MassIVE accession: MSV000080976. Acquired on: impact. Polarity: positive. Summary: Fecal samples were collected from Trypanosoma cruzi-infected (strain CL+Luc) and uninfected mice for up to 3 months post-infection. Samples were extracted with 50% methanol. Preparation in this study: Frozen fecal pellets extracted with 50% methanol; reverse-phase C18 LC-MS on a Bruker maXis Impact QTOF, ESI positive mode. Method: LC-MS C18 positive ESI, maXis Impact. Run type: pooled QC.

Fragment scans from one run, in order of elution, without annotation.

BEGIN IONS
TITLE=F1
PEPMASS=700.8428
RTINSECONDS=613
697.465 100
697.798 82
697.127 58
698.139 42
698.480 20
505.332 19
679.466 17
447.293 17
117.095 15
621.420 14
563.379 14
175.135 13
409.271 13
133.088 13
END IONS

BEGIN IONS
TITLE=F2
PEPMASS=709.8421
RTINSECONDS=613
687.798 100
688.133 87
687.462 84
389.252 39
707.462 30
688.463 28
447.294 26
117.095 26
425.262 25
483.302 23
438.287 22
708.129 21
409.271 20
512.327 20
END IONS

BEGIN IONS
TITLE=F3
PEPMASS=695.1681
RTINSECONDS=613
447.295 100
432.274 86
117.094 80
389.250 78
693.457 67
519.337 67
175.135 64
461.292 63
490.313 63
505.335 62
403.250 61
133.090 55
409.264 54
673.459 54
END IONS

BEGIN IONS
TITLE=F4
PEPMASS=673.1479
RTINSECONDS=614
671.440 100
175.136 35
117.094 28
157.126 26
108.090 23
447.293 19
87.049 19
505.334 19
409.271 18
389.257 16
115.079 14
313.204 13
391.233 13
405.247 13
END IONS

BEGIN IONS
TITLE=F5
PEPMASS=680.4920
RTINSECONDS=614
447.292 100
117.095 95
678.125 86
409.268 86
389.253 86
677.452 82
497.321 79
505.334 74
678.449 74
439.282 73
468.301 69
677.784 66
175.136 64
496.326 60
END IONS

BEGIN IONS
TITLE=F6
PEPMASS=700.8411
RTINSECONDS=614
697.466 100
697.128 75
697.800 63
698.130 26
698.476 16
117.095 13
505.337 13
403.251 13
447.295 12
389.251 11
175.135 11
490.318 10
679.465 10
621.422 9
END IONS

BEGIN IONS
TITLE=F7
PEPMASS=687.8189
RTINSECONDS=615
447.293 100
505.338 94
175.136 93
117.095 86
685.461 82
684.961 77
389.251 77
439.278 70
679.463 68
681.443 67
685.209 66
468.300 64
563.377 59
115.080 57
END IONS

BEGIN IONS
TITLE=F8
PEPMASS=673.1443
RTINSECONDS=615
671.439 100
117.095 53
505.334 37
447.296 34
175.135 29
389.250 29
108.090 27
115.079 27
563.381 26
433.281 26
621.424 22
157.127 21
233.178 20
99.083 20
END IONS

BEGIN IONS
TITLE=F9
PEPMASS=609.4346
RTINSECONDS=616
505.335 100
447.295 96
117.095 93
389.250 91
108.089 75
563.376 70
157.125 60
87.048 49
409.267 46
313.199 44
467.307 43
175.136 38
607.393 38
99.084 37
END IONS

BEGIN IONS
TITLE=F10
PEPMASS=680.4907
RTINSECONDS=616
447.293 100
410.260 96
439.281 87
468.302 85
117.095 71
438.286 70
678.447 70
526.341 63
389.249 62
677.448 62
505.334 60
175.136 60
467.308 54
439.786 53
END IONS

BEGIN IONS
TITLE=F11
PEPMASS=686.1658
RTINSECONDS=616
682.788 100
683.122 79
682.453 75
683.457 35
447.293 27
563.374 20
679.465 18
621.421 18
389.252 17
682.696 17
117.095 16
439.281 16
468.304 16
505.336 15
END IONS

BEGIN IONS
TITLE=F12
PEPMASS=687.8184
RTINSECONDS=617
563.376 100
679.463 94
447.292 92
117.094 90
468.299 79
621.417 73
389.254 71
409.267 70
672.789 68
505.334 63
685.213 63
684.965 59
410.257 58
438.289 58
END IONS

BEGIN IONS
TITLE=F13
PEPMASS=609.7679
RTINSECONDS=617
447.292 100
505.336 74
389.251 67
563.375 67
467.311 55
117.093 51
438.286 45
496.333 45
409.270 44
175.136 40
313.201 40
115.079 36
END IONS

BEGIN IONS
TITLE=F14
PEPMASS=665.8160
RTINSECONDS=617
663.448 100
662.947 79
663.199 69
663.698 38
117.094 26
447.293 26
446.288 25
663.949 23
417.268 23
175.136 21
405.248 19
475.308 19
389.252 18
467.311 18
END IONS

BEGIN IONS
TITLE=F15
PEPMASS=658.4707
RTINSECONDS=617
117.094 100
447.290 78
621.412 62
99.085 61
108.090 61
505.334 60
175.136 57
389.252 52
656.923 49
157.127 48
656.678 46
233.176 45
563.376 43
115.079 40
END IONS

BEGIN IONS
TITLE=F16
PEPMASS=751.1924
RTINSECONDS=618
117.095 100
749.518 78
175.137 73
99.084 73
157.126 69
679.456 66
672.796 65
687.802 64
431.287 63
736.160 60
505.326 60
115.080 59
736.499 57
439.277 48
END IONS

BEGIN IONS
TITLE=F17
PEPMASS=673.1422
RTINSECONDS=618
447.296 100
563.377 81
389.250 79
505.333 75
621.420 67
117.094 66
446.287 64
671.442 62
475.305 53
438.288 52
175.136 48
409.270 46
380.248 42
END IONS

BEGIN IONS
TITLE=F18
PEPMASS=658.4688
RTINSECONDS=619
117.095 100
447.293 91
175.136 77
563.383 76
389.253 70
108.089 68
505.335 67
621.423 59
656.427 51
380.250 51
233.177 49
656.680 47
424.274 47
157.126 46
END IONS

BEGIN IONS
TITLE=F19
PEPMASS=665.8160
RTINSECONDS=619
663.200 100
663.448 87
662.947 50
663.705 39
447.294 32
389.253 31
446.286 29
438.289 26
475.308 24
380.249 23
417.268 23
409.269 23
405.247 20
117.096 19
END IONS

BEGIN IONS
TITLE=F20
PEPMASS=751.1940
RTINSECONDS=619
736.495 100
447.288 84
621.414 78
736.163 65
563.376 64
438.285 64
117.093 59
409.270 57
133.090 57
749.529 57
505.325 56
673.458 54
389.253 52
672.788 52
END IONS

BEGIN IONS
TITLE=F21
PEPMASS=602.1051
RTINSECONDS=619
447.296 100
438.289 77
409.269 70
467.312 70
380.249 67
117.095 63
389.251 63
505.337 55
496.331 54
175.136 48
409.771 46
467.814 46
438.793 45
351.226 44
END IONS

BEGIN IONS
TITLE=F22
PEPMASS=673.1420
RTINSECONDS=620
447.293 100
671.440 94
389.252 79
117.095 76
505.336 74
446.287 73
563.379 68
475.306 59
621.415 57
175.136 56
438.289 51
463.286 48
417.267 46
658.113 45
END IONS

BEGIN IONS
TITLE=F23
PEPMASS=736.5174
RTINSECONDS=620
117.095 100
721.484 69
732.986 68
99.085 62
512.326 62
733.251 53
687.456 52
732.742 52
679.459 52
563.377 51
721.811 49
175.136 48
733.495 47
447.292 46
END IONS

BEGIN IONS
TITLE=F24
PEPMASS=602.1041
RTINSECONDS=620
447.294 100
438.291 98
389.252 90
409.268 86
380.247 76
505.336 62
467.309 59
313.204 50
438.793 48
525.353 47
496.330 47
409.774 43
563.378 40
467.810 39
END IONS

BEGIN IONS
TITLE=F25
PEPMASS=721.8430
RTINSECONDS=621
719.478 100
719.219 99
157.126 97
718.974 88
453.292 86
115.078 81
673.124 81
621.415 80
175.136 77
672.791 75
133.090 72
389.252 70
719.150 68
447.292 68
END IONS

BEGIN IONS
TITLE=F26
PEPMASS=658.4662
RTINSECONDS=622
389.252 100
447.292 96
621.420 92
505.338 90
117.095 90
424.274 86
563.380 83
651.430 80
409.270 76
511.338 75
419.262 74
175.136 72
380.247 72
361.221 68
END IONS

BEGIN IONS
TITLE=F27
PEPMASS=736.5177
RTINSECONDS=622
117.094 100
721.487 94
447.294 87
732.994 78
409.271 73
505.335 65
563.377 64
721.823 63
697.203 61
483.305 60
438.294 59
679.462 56
733.242 56
732.743 53
END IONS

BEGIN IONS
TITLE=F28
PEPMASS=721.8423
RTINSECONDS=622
719.484 100
233.177 96
117.095 95
719.217 76
482.318 75
133.090 72
563.378 69
175.136 68
424.276 59
505.331 57
115.079 57
621.419 54
709.476 53
679.460 53
END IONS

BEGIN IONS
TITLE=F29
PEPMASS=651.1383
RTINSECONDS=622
649.430 100
117.095 66
424.276 62
389.254 59
447.294 55
453.295 51
395.255 48
175.137 45
482.315 44
419.264 42
409.269 42
467.312 42
380.250 41
438.290 41
END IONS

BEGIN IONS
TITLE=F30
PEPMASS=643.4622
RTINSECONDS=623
641.186 100
641.437 84
640.935 70
389.254 45
447.293 42
117.095 40
641.683 37
505.335 32
175.136 30
108.090 28
460.302 26
157.124 24
621.423 24
137.112 22
END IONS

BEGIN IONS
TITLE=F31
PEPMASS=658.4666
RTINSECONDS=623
389.252 100
447.295 80
621.420 77
453.297 75
563.379 67
424.277 67
380.248 65
505.335 63
395.255 60
117.094 60
467.308 59
409.267 52
175.137 50
END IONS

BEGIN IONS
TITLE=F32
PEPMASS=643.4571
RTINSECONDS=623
641.186 100
641.437 73
640.935 61
175.136 40
447.293 33
117.094 32
641.937 29
641.687 26
505.337 25
108.091 23
389.254 23
563.380 20
157.127 17
87.049 16
END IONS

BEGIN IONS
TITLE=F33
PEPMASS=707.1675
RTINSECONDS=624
705.499 100
447.292 76
117.095 63
505.342 61
482.317 55
175.135 53
395.252 51
511.337 48
233.180 44
563.377 42
424.274 42
681.443 41
687.458 40
453.292 40
END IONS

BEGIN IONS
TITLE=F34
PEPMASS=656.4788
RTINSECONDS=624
653.436 100
653.185 64
652.936 64
505.337 35
653.688 35
653.780 35
447.296 32
117.094 30
563.382 28
453.292 28
482.314 27
424.277 27
621.421 27
409.269 25
END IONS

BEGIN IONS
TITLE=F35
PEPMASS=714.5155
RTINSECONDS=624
658.447 100
658.115 80
710.984 73
658.783 61
711.234 40
490.313 39
461.292 35
117.096 35
692.141 34
692.471 33
711.477 33
505.337 32
439.282 29
409.269 29
END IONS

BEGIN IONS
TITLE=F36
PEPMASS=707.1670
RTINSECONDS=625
117.095 100
705.498 96
157.126 73
447.295 69
175.136 66
505.336 64
563.380 60
679.459 56
497.323 53
389.252 51
460.305 50
621.415 50
439.279 48
438.289 46
END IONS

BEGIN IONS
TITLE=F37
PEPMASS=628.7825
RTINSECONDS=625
117.095 100
447.297 72
409.273 67
389.255 64
505.335 64
108.090 61
175.137 60
313.202 55
87.048 52
438.292 50
563.373 49
621.415 45
233.179 44
99.085 44
END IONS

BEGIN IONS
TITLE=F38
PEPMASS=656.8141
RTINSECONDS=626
653.432 100
653.685 81
505.333 32
653.932 31
653.184 31
563.380 23
653.771 22
117.096 20
654.111 19
447.292 19
651.425 15
389.251 15
593.391 15
621.419 15
END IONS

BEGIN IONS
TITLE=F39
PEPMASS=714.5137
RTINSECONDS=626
710.983 100
692.135 90
692.471 87
711.231 57
658.117 54
658.447 52
692.808 48
490.316 43
461.290 43
711.481 39
117.095 38
432.271 37
505.335 37
519.333 36
END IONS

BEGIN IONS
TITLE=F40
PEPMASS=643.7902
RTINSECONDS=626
641.188 100
641.437 97
640.933 84
641.932 67
642.180 67
447.295 49
641.691 41
389.255 39
433.278 38
117.094 35
621.417 34
505.337 27
489.324 26
402.262 26
END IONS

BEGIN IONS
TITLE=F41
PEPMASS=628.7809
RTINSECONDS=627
447.295 100
389.250 80
117.095 78
621.422 62
563.379 58
157.127 54
380.248 54
505.337 54
175.137 52
467.309 49
371.245 43
233.178 42
108.090 38
409.269 35
END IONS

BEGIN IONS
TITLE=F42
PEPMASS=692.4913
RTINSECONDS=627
688.966 100
689.468 61
689.217 51
117.095 35
175.136 34
679.465 30
447.295 30
389.250 29
505.337 28
475.312 27
621.420 26
504.331 26
108.090 24
675.197 22
END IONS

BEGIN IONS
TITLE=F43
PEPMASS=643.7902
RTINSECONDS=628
642.174 100
641.926 79
641.188 77
641.434 62
640.935 47
641.686 43
563.378 23
117.095 22
505.335 21
389.254 20
447.294 19
621.417 19
433.278 18
431.283 16
END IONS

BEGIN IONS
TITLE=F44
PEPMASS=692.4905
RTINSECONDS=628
688.966 100
689.214 81
117.095 74
447.291 68
689.470 64
389.254 63
563.378 52
679.461 51
475.306 50
175.137 48
505.337 48
108.091 45
504.328 42
409.270 41
END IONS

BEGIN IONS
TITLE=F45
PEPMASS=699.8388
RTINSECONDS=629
677.796 100
697.466 88
439.282 73
643.437 71
117.094 70
497.324 67
643.769 66
677.462 60
678.131 59
468.300 58
467.309 58
447.296 55
409.271 51
438.287 47
END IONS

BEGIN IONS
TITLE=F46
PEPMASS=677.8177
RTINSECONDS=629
675.448 100
675.198 92
674.941 54
675.693 37
675.947 27
175.135 18
117.094 16
447.295 16
108.090 15
505.335 14
658.451 13
676.198 11
115.079 11
664.437 11
END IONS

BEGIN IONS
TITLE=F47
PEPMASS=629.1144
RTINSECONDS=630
447.292 100
505.332 90
389.251 81
621.419 67
438.291 63
563.377 54
117.094 48
467.308 48
409.272 47
627.412 37
175.135 36
371.240 34
END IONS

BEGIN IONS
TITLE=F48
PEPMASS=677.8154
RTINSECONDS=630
675.192 100
675.443 91
674.946 76
675.698 56
117.094 41
563.377 33
447.294 32
175.136 26
621.422 25
505.333 23
389.254 22
675.951 22
108.088 21
674.458 19
END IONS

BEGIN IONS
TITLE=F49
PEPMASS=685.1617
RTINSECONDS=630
475.308 100
380.245 86
446.288 86
388.247 81
504.329 80
409.266 79
629.093 78
438.292 78
505.334 75
417.266 75
389.252 70
533.352 68
117.095 63
447.294 62
END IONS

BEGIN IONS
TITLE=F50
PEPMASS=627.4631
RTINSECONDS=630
447.292 100
505.334 89
621.420 83
563.374 77
389.250 67
624.424 61
409.269 57
438.285 55
117.094 54
525.355 54
467.309 51
175.136 51
380.248 48
467.813 38
END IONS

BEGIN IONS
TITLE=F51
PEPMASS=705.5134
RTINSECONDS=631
702.137 100
702.469 79
701.800 61
702.807 35
679.464 26
439.280 21
497.325 19
526.340 18
563.374 17
438.287 17
409.266 16
447.292 16
389.252 16
410.261 16
END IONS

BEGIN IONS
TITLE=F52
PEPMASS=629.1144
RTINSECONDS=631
447.295 100
505.337 84
389.252 67
117.095 65
563.376 64
621.422 59
467.311 58
438.289 53
496.329 49
380.248 47
409.270 42
438.791 38
END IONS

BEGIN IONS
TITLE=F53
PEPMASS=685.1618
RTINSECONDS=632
446.288 100
417.266 94
447.291 91
505.337 89
504.331 88
475.306 80
117.095 73
467.311 72
389.252 70
409.269 69
438.289 68
347.207 58
175.137 57
628.764 57
END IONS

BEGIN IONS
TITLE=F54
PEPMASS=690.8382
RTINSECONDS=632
688.717 100
688.966 82
688.463 74
687.461 55
689.215 55
687.801 43
687.127 29
447.290 27
505.334 20
679.461 19
688.135 19
175.135 16
504.329 16
563.378 15
END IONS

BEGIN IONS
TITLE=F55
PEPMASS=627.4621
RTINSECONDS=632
447.293 100
389.253 85
621.421 68
563.380 65
505.335 58
409.267 47
438.289 46
467.313 44
496.331 40
380.251 35
117.095 33
624.427 31
175.137 29
564.380 27
END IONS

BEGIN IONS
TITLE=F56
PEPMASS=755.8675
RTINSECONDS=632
677.459 100
439.285 89
711.461 83
468.295 80
677.797 80
482.317 75
753.512 70
417.269 69
707.155 68
157.126 68
175.135 67
740.833 66
475.293 64
380.246 62
END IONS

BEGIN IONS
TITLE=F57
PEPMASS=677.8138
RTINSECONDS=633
675.447 100
675.191 99
674.945 83
447.293 65
675.701 62
424.273 61
117.094 55
505.333 54
389.251 54
482.314 51
563.376 50
175.137 42
419.261 42
511.838 38
END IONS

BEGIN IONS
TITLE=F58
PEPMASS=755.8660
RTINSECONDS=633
677.792 100
157.125 94
677.451 93
117.093 92
505.340 88
483.302 75
461.299 74
678.119 74
482.317 71
563.380 68
753.517 68
438.287 66
396.244 65
741.163 65
END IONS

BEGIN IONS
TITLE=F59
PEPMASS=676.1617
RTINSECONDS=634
673.456 100
447.294 96
505.335 72
389.252 62
673.705 59
651.424 56
621.416 55
438.288 53
380.245 50
409.270 50
424.273 48
419.260 48
467.308 48
482.310 47
END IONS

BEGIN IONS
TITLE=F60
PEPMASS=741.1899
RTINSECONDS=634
721.481 100
117.094 88
692.468 87
115.077 85
482.316 84
87.048 84
692.136 78
175.134 75
439.281 73
737.495 73
678.128 66
738.522 65
679.452 63
424.272 60
END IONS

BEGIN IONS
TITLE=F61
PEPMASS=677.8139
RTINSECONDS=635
675.192 100
675.446 99
447.294 93
438.290 91
389.253 85
424.275 81
453.293 79
409.269 74
621.418 74
505.333 71
467.310 71
482.317 68
674.947 64
117.095 64
END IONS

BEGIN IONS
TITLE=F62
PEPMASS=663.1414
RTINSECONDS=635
447.294 100
661.469 86
117.095 77
431.281 76
505.333 71
389.251 63
108.091 63
175.136 57
621.415 57
433.277 51
375.236 47
157.125 44
491.320 43
233.178 40
END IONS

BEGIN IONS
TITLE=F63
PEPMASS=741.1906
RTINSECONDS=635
117.094 100
175.136 84
739.502 68
737.504 66
563.375 64
447.292 63
738.506 63
403.247 58
677.454 53
692.467 50
99.085 48
721.495 47
519.339 45
438.795 44
END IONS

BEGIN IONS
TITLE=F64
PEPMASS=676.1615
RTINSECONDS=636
673.120 100
673.458 82
447.291 76
467.309 76
117.094 76
438.286 74
409.271 74
563.376 72
389.250 69
453.294 69
673.710 69
419.264 67
505.335 65
651.422 63
END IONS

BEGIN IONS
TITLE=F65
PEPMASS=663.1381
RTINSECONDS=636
447.292 100
389.255 94
505.337 74
117.095 74
409.267 66
431.284 61
433.272 61
373.240 58
661.470 58
489.323 56
607.405 55
99.084 54
157.126 52
375.239 51
END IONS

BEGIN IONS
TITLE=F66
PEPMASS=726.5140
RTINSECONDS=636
724.993 100
175.137 91
677.794 87
468.300 84
706.823 82
707.144 81
678.135 80
679.463 80
707.477 74
409.269 69
99.085 67
723.230 64
621.413 64
709.471 64
END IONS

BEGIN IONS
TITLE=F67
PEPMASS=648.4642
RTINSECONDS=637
628.757 100
629.099 96
447.298 59
389.254 51
629.433 46
117.095 39
563.383 33
115.079 33
505.334 32
438.294 31
108.090 30
175.134 29
645.435 28
409.272 27
END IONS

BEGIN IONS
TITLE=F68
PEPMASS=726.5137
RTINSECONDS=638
724.986 100
447.293 93
453.296 86
482.314 81
677.459 79
563.377 76
117.096 75
467.314 75
505.338 75
723.494 73
175.136 69
621.412 69
468.303 67
438.289 66
END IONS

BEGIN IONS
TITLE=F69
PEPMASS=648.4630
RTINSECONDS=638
563.379 100
389.255 99
447.293 89
505.336 85
467.315 84
621.419 82
117.095 74
175.136 68
409.266 67
186.130 62
628.763 61
438.295 61
233.177 57
380.248 55
END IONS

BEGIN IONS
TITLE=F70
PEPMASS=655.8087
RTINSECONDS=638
653.182 100
652.937 81
653.431 75
460.303 62
402.260 57
431.281 53
117.095 40
447.297 40
467.311 40
380.246 36
438.290 36
433.279 34
491.320 32
389.253 32
END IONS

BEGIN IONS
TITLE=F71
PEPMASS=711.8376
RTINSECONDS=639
710.233 100
692.469 56
709.981 51
692.139 37
662.786 33
663.125 33
679.458 30
175.136 29
709.478 29
117.094 29
417.266 26
621.412 25
99.084 22
663.449 20
END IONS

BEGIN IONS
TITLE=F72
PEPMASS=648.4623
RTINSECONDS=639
447.294 100
389.255 83
621.421 82
505.336 75
409.270 72
563.379 69
467.312 64
117.095 60
496.334 51
438.289 51
525.356 45
331.212 42
380.247 37
645.428 36
END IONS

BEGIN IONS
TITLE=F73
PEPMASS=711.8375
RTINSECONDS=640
710.233 100
709.984 85
663.122 80
692.471 59
505.337 55
117.094 50
663.454 50
563.380 49
175.136 46
692.141 44
662.785 42
579.377 41
389.252 41
679.462 41
END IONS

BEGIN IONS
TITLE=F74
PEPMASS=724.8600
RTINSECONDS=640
721.486 100
721.822 70
721.150 59
722.156 38
722.495 28
447.292 19
505.338 17
439.280 16
410.259 16
389.257 15
117.095 14
721.742 14
679.458 14
721.989 12
END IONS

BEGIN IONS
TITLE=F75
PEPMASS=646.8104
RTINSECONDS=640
643.774 100
644.107 77
447.294 70
643.436 57
505.337 55
621.417 50
563.376 50
389.251 43
467.309 43
438.290 42
117.094 37
409.272 36
175.137 31
380.248 30
END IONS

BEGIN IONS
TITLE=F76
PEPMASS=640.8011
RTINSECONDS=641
467.311 100
447.294 88
438.291 81
409.270 77
389.251 73
117.095 67
380.248 57
438.792 57
351.227 50
467.812 49
496.332 44
505.337 43
175.136 41
409.771 41
END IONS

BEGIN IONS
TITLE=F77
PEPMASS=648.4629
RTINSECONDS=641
447.294 100
389.255 92
505.339 84
438.290 76
409.270 76
380.249 74
621.421 70
563.380 65
645.679 61
467.311 60
117.095 55
496.331 50
645.433 50
645.933 43
END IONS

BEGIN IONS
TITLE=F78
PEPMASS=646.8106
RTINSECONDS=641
621.419 100
389.252 97
438.295 82
447.294 82
563.378 76
467.311 76
505.337 76
409.271 74
643.775 69
496.334 54
117.094 50
644.112 50
380.247 50
643.435 49
END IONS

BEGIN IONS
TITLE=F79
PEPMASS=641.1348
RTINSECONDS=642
409.270 100
467.313 76
438.293 76
447.295 63
389.253 61
380.248 61
496.332 60
351.228 47
525.353 41
505.337 39
117.095 36
438.793 32
371.245 31
621.418 31
END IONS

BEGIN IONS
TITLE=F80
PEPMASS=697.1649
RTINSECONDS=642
678.457 100
677.463 87
678.950 78
677.794 74
678.132 74
678.701 52
679.461 46
621.425 45
157.124 44
132.106 44
679.201 41
117.094 40
389.253 40
694.456 40
END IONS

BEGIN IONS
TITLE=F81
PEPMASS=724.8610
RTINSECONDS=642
721.486 100
721.152 78
721.823 60
722.159 31
468.302 25
439.277 24
497.320 24
117.096 23
447.291 23
438.294 21
721.255 21
555.361 20
505.341 20
679.458 20
END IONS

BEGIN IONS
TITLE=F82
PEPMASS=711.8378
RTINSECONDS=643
710.238 100
505.337 98
389.253 88
446.288 79
504.330 77
709.985 74
438.289 69
679.462 65
475.309 64
621.421 63
417.268 63
467.308 60
117.094 55
533.349 55
END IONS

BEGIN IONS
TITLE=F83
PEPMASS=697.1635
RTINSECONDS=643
679.458 100
678.950 71
447.296 70
677.797 67
648.447 66
482.316 59
175.136 56
409.272 55
563.374 54
678.700 54
621.420 50
677.466 46
99.085 46
117.095 45
END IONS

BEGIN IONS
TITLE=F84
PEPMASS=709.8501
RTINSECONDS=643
706.808 100
706.477 84
707.146 52
707.478 37
706.143 32
475.306 29
417.268 29
447.296 29
505.333 27
446.289 26
533.352 23
389.252 22
563.377 21
621.411 20
END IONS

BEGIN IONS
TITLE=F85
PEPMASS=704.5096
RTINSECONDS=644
648.450 100
648.110 69
475.308 66
648.781 66
417.268 58
388.248 53
467.311 51
447.294 50
438.293 49
117.094 44
505.335 42
446.288 40
504.329 35
702.473 34
END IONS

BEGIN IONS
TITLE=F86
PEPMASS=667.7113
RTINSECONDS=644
648.444 100
648.111 97
648.781 59
664.125 51
664.454 30
649.114 21
663.790 15
649.449 7
664.785 6
663.460 6
409.269 4
648.028 4
649.779 3
648.717 3
END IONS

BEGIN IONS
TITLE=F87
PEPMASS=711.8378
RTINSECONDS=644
504.331 100
447.292 90
696.811 89
389.253 88
710.242 87
621.422 86
417.263 83
505.334 83
709.991 78
475.308 78
117.095 76
446.287 75
438.291 75
380.250 66
END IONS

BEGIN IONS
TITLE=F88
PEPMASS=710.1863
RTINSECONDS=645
706.810 100
707.143 100
706.477 69
447.293 42
446.286 41
438.292 40
505.336 40
475.307 39
563.372 33
707.475 31
621.419 30
533.350 28
679.468 26
417.266 26
END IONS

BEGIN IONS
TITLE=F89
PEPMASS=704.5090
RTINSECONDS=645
648.447 100
648.112 71
648.780 54
417.266 39
409.271 36
438.289 34
446.285 34
447.293 31
682.468 30
475.307 29
388.244 27
533.348 27
504.331 26
117.096 25
END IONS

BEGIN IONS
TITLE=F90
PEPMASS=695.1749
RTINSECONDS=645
692.471 100
692.136 62
692.808 53
648.444 44
447.298 43
621.418 41
482.314 39
380.246 39
175.137 38
424.276 37
679.459 36
117.095 36
651.433 34
505.337 33
END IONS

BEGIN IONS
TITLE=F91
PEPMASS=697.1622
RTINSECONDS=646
447.296 100
511.337 98
505.339 94
453.295 92
482.318 89
419.266 87
438.295 81
467.311 80
563.384 79
679.468 78
477.304 78
409.269 77
395.254 73
117.094 73
END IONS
